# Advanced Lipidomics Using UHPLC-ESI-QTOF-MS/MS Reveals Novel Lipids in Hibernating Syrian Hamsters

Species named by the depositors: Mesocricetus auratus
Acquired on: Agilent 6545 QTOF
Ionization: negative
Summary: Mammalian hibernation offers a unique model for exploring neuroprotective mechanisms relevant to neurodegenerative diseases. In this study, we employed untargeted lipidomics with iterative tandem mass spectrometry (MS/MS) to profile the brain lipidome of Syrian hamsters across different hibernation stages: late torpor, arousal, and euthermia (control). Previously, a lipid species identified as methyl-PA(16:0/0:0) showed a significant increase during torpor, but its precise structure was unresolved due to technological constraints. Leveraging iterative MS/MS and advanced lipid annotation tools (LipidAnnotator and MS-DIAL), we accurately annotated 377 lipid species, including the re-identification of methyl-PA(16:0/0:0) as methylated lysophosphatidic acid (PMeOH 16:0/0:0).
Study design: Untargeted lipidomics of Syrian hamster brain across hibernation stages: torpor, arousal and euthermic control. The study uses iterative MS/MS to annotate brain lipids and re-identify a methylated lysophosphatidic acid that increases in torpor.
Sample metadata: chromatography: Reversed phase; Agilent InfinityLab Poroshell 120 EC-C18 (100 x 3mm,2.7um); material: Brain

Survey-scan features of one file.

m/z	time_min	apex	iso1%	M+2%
687.022	16.03	6.3e2	-	-
294.180	16.05	6.6e2	-	-
983.019	16.05	1.4e3	-	-
373.202	16.05	5.3e2	-	-
271.227	16.07	8.2e2	-	-
622.984	16.08	5.9e2	-	-
327.182	16.09	9.0e2	-	-
692.969	16.10	7.5e2	-	-
313.166	16.10	6.1e2	-	-
430.017	16.10	5.0e2	-	-
771.017	16.11	1.0e3	-	-
195.025	16.11	4.9e2	-	-
93.045	16.11	4.9e2	-	-
171.066	16.11	9.8e2	-	-
882.981	16.11	5.4e2	-	-
551.008	16.12	1.6e3	-	-
482.298	16.13	5.6e2	-	-
693.970	16.13	5.3e2	-	-
955.970	16.14	6.2e2	-	-
605.033	16.14	5.9e2	-	-
924.007	16.14	4.9e2	-	-
299.258	16.15	7.2e2	-	-
690.998	16.16	9.0e2	-	-
298.247	16.16	5.4e2	-	-
338.239	16.17	5.7e2	-	-
633.021	16.17	1.0e3	-	-
860.922	16.19	5.2e2	-	-
482.321	16.19	5.2e2	-	-
298.156	16.20	6.8e2	-	-
430.016	16.20	5.3e2	-	-
131.034	16.22	5.4e2	-	-
194.081	16.22	5.4e2	-	-
93.045	16.23	5.2e2	-	-
78.919	16.24	5.1e2	-	-
570.972	16.24	4.9e2	-	-
650.978	16.25	1.0e3	-	-
305.056	16.25	5.1e2	-	-
858.948	16.25	5.0e2	-	-
146.965	16.26	1.5e3	-	-
446.963	16.26	6.2e2	-	-
102.932	16.27	1.1e3	-	-
180.015	16.27	5.1e2	-	-
98.939	16.29	1.9e3	-	-
263.012	16.29	4.9e2	-	-
485.002	16.30	1.0e3	-	-
294.180	16.30	5.1e2	-	-
482.297	16.31	5.2e2	-	-
486.973	16.32	1.2e3	-	-
513.021	16.34	5.1e2	-	-
551.025	16.35	2.0e3	20	-
437.435	16.37	5.8e2	-	-
373.203	16.37	5.4e2	-	-
282.951	16.37	5.4e2	-	-
882.977	16.37	5.4e2	-	-
773.004	16.39	6.0e2	-	-
137.024	16.39	5.0e2	-	-
512.020	16.39	1.0e3	-	-
896.984	16.39	7.0e2	-	-
359.187	16.43	5.6e2	-	-
566.999	16.43	5.0e2	-	-
169.086	16.44	5.0e2	-	-
715.019	16.45	9.3e2	-	-
605.021	16.45	8.2e2	-	-
900.942	16.45	6.5e2	-	-
997.012	16.45	1.3e3	-	-
337.204	16.45	6.1e2	-	-
305.056	16.45	5.8e2	-	-
238.074	16.45	5.0e2	-	-
523.034	16.47	1.3e3	-	-
938.989	16.47	6.2e2	-	-
481.025	16.47	5.7e2	-	-
699.478	16.47	5.7e2	-	-
97.930	16.49	6.5e2	-	-
263.012	16.50	5.3e2	-	-
138.019	16.51	4.9e2	-	-
441.033	16.52	2.6e3	-	-
171.102	16.52	9.0e2	-	-
353.202	16.52	5.5e2	-	-
237.080	16.52	5.0e2	-	-
388.028	16.54	1.2e3	33	-
806.987	16.54	6.2e2	-	-
331.036	16.56	4.9e2	-	-
610.967	16.57	7.0e2	-	-
305.057	16.57	5.0e2	-	-
451.451	16.57	5.8e2	-	-
568.976	16.58	1.1e3	-	-
746.975	16.59	5.7e2	-	-
101.060	16.60	5.4e2	-	-
982.995	16.61	2.2e3	-	-
605.019	16.61	5.8e2	-	-
773.010	16.61	4.9e2	-	-
93.034	16.62	5.7e2	-	-
186.114	16.62	4.9e2	-	-
465.306	16.63	5.1e2	-	-
509.020	16.65	6.5e2	-	-
84.028	16.68	5.4e2	-	-
341.199	16.69	7.8e2	-	-
369.300	16.70	9.6e2	-	-
139.005	16.70	6.1e2	-	-
282.952	16.72	5.0e2	-	-
186.113	16.75	4.9e2	-	-
704.987	16.76	5.2e2	-	-
828.979	16.77	5.7e2	-	-
488.969	16.77	5.7e2	-	-
297.243	16.78	1.3e3	-	-
253.082	16.81	7.4e2	-	-
194.081	16.81	4.9e2	-	-
455.026	16.82	4.8e2	-	-
131.034	16.84	5.5e2	-	-
776.965	16.85	6.3e2	-	-
130.943	16.85	5.5e2	-	-
818.954	16.87	5.0e2	-	-
605.021	16.89	8.3e2	-	-
446.965	16.89	5.4e2	-	-
580.997	16.89	4.9e2	-	-
482.298	16.91	5.1e2	-	-
647.027	16.92	1.6e3	-	-
419.300	16.92	4.9e2	-	-
205.159	16.95	4.9e2	-	-
312.171	16.96	1.8e3	-	-
238.074	16.97	5.0e2	-	-
729.027	16.98	1.1e3	-	-
119.946	16.98	5.5e2	-	-
852.999	16.98	5.1e2	-	-
475.173	16.98	5.7e2	-	-
773.012	16.99	5.2e2	-	-
130.944	17.02	6.7e2	-	-
551.009	17.05	1.7e3	-	-
537.029	17.05	6.4e2	-	-
120.039	17.06	5.3e2	-	-
242.176	17.08	6.0e2	-	-
495.040	17.08	5.8e2	-	-
353.202	17.08	5.8e2	-	-
895.009	17.11	6.8e2	-	-
313.166	17.11	6.3e2	-	-
101.060	17.11	5.2e2	-	-
965.998	17.11	4.9e2	-	-
185.081	17.14	6.1e2	-	-
693.971	17.14	5.0e2	-	-
482.320	17.14	5.5e2	-	-
306.218	17.17	5.8e2	-	-
776.958	17.17	5.2e2	-	-
457.276	17.17	5.1e2	-	-
772.999	17.17	5.1e2	-	-
305.056	17.19	5.0e2	-	-
195.025	17.22	5.0e2	-	-
551.009	17.22	1.8e3	-	-
444.983	17.24	1.0e3	-	-
341.269	17.24	5.6e2	-	-
503.205	17.27	5.2e2	-	-
270.251	17.27	4.9e2	-	-
940.952	17.28	6.2e2	-	-
404.970	17.28	5.3e2	-	-
551.025	17.32	2.0e3	-	-
581.392	17.32	5.2e2	-	-
199.006	17.33	5.4e2	-	-
551.009	17.34	1.5e3	-	-
605.021	17.34	7.5e2	-	-
446.961	17.34	5.4e2	-	-
213.185	17.34	5.0e2	-	-
348.014	17.36	5.8e2	-	-
355.284	17.37	4.9e2	-	-
130.943	17.37	5.6e2	-	-
294.180	17.37	5.0e2	-	-
633.019	17.41	1.4e3	-	-
306.995	17.41	5.0e2	-	-
313.167	17.42	6.0e2	-	-
255.198	17.44	4.9e2	-	-
900.943	17.45	7.4e2	-	-
353.203	17.45	5.9e2	-	-
366.270	17.46	6.3e2	-	-
282.951	17.50	6.3e2	-	-
482.320	17.52	5.6e2	-	-
393.171	17.52	1.1e3	-	-
622.983	17.52	5.5e2	-	-
778.589	17.53	5.6e2	-	-
288.030	17.53	4.9e2	-	-
774.969	17.53	1.2e3	25	-
341.198	17.55	6.2e2	-	-
237.080	17.56	5.4e2	-	-
143.021	17.57	6.8e2	-	-
171.138	17.57	5.5e2	-	-
84.028	17.57	5.0e2	-	-
526.989	17.60	1.1e3	-	-
101.060	17.61	5.5e2	-	-
446.960	17.61	5.3e2	-	-
373.202	17.61	5.3e2	-	-
80.917	17.63	6.6e2	-	-
1023.976	17.65	5.5e2	-	-
297.152	17.66	2.6e3	-	-
348.014	17.67	5.6e2	-	-
565.024	17.70	1.7e3	-	-
816.959	17.72	9.0e2	-	-
446.964	17.72	6.7e2	-	-
882.986	17.72	6.3e2	-	-
611.276	17.74	5.0e2	-	-
898.962	17.74	6.5e2	-	-
451.451	17.74	5.0e2	-	-
213.185	17.75	5.1e2	-	-
317.020	17.75	4.9e2	-	-
605.019	17.76	6.3e2	-	-
804.934	17.77	5.3e2	-	-
509.020	17.78	6.8e2	-	-
194.081	17.78	5.5e2	-	-
860.923	17.78	5.1e2	-	-
423.297	17.78	4.9e2	-	-
294.180	17.80	6.7e2	-	-
288.030	17.80	6.1e2	-	-
437.435	17.81	5.3e2	-	-
157.123	17.82	5.8e2	-	-
355.284	17.82	5.2e2	-	-
119.946	17.83	6.2e2	-	-
327.182	17.83	6.0e2	-	-
253.217	17.83	5.6e2	-	-
224.023	17.83	5.4e2	-	-
687.022	17.83	4.9e2	-	-
856.973	17.84	1.0e3	-	-
1004.026	17.85	4.9e2	-	-
773.005	17.86	6.3e2	-	-
97.931	17.86	5.2e2	-	-
79.957	17.87	5.6e2	-	-
341.196	17.87	5.5e2	-	-
169.086	17.87	4.9e2	-	-
429.014	17.88	2.6e3	-	-
95.976	17.90	8.6e2	-	-
446.963	17.90	6.1e2	-	-
481.025	17.90	5.2e2	-	-
306.026	17.91	9.2e2	-	-
353.201	17.91	5.8e2	-	-
366.270	17.93	5.8e2	-	-
430.016	17.93	5.3e2	-	-
115.920	17.95	2.7e3	-	-
757.021	17.95	2.1e3	21	-
265.007	17.95	1.2e3	-	-
608.993	17.95	1.2e3	-	-
690.997	17.95	1.0e3	-	-
715.018	17.95	7.3e2	-	-
717.011	17.96	3.2e3	24	-
551.026	17.96	2.3e3	23	-
923.005	17.96	2.2e3	26	-
924.979	17.96	1.6e3	30	-
884.964	17.96	1.3e3	-	-
814.988	17.96	1.1e3	35	-
758.999	17.96	1.1e3	-	-
964.994	17.96	1.0e3	-	-
880.996	17.96	8.1e2	-	-
844.949	17.96	7.5e2	-	-
938.990	17.96	6.9e2	-	-
1046.995	17.96	6.8e2	-	-
595.994	17.96	6.8e2	-	-
1170.986	17.96	5.6e2	-	-
1088.982	17.96	5.5e2	-	-
181.071	17.98	5.5e2	-	-
123.968	17.98	1.4e3	-	-
471.002	17.98	1.1e3	-	-
635.008	17.98	1.1e3	-	-
698.964	17.98	1.0e3	-	-
388.998	17.98	8.1e2	-	-
780.966	17.98	7.6e2	-	-
1039.925	17.98	6.5e2	-	-
410.966	17.99	1.5e3	-	-
184.896	17.99	1.5e3	-	-
183.004	17.99	1.4e3	-	-
492.969	17.99	1.4e3	-	-
1020.025	17.99	1.4e3	-	-
306.995	17.99	1.2e3	-	-
574.972	17.99	1.2e3	-	-
656.976	17.99	1.0e3	-	-
553.004	17.99	1.0e3	-	-
117.019	17.99	8.3e2	-	-
715.973	17.99	7.2e2	-	-
616.961	17.99	5.7e2	-	-
116.929	18.00	2.5e3	-	-
120.924	18.02	1.3e3	-	-
106.989	18.02	1.3e3	-	-
187.014	18.02	1.3e3	-	-
249.067	18.02	1.0e3	-	-
200.945	18.03	1.6e3	-	-
211.062	18.03	1.4e3	25	-
282.948	18.03	1.3e3	-	-
215.046	18.03	1.2e3	-	-
364.951	18.03	1.0e3	-	-
528.959	18.03	8.4e2	-	-
65.002	18.03	8.4e2	-	-
446.956	18.03	8.1e2	-	-
186.018	18.03	7.3e2	-	-
214.049	18.03	6.3e2	-	-
84.012	18.03	1.2e3	-	-
228.938	18.03	1.1e3	-	-
149.979	18.03	9.8e2	-	-
131.034	18.03	8.7e2	-	-
222.790	18.03	6.6e2	-	-
185.082	18.03	5.7e2	-	-
465.307	18.03	5.1e2	-	-
172.998	18.04	1.4e3	-	-
150.998	18.04	7.7e2	-	-
79.957	18.04	5.1e2	-	-
1006.010	18.04	4.9e2	-	-
87.045	18.04	1.3e3	-	-
172.002	18.04	6.9e2	-	-
180.839	18.04	5.8e2	-	-
85.008	18.05	3.4e3	-	-
178.841	18.05	9.8e2	-	-
472.976	18.05	4.9e2	-	-
127.076	18.05	9.3e2	-	-
171.066	18.05	8.8e2	-	-
176.843	18.05	7.7e2	-	-
110.007	18.06	7.4e2	-	-
111.005	18.06	1.4e3	-	-
184.944	18.07	1.5e3	-	-
244.911	18.08	5.8e2	-	-
306.996	18.09	5.0e2	-	-
134.894	18.11	4.9e2	-	-
469.008	18.14	5.7e2	-	-
102.964	18.16	7.0e2	-	-
89.024	18.25	6.7e2	-	-
191.019	18.30	5.8e2	-	-
169.972	18.30	5.0e2	-	-
180.940	18.32	5.6e2	-	-
149.979	18.32	5.1e2	-	-
121.029	18.33	5.6e2	-	-
187.097	18.33	5.4e2	-	-
210.960	18.35	6.8e2	-	-
217.003	18.37	5.0e2	-	-
180.974	18.38	5.3e2	-	-
133.014	18.38	8.3e2	-	-
87.045	18.40	5.1e2	-	-
345.015	18.40	5.2e2	-	-
120.039	18.48	5.9e2	-	-
268.928	18.48	5.3e2	-	-
253.082	18.49	5.2e2	-	-
121.029	18.50	6.1e2	-	-
185.944	18.53	6.0e2	-	-
191.019	18.55	4.9e2	-	-
143.991	18.57	5.9e2	-	-
183.102	18.60	5.4e2	-	-
84.012	18.66	5.2e2	-	-
223.019	18.70	5.6e2	-	-
187.097	18.72	5.3e2	-	-
170.969	18.74	5.1e2	-	-
89.025	18.76	5.0e2	-	-
253.082	18.76	5.7e2	-	-
87.045	18.79	5.1e2	-	-
110.007	18.81	5.4e2	-	-
451.328	18.84	7.0e2	-	-
161.006	18.86	5.3e2	-	-
223.019	18.91	4.9e2	-	-
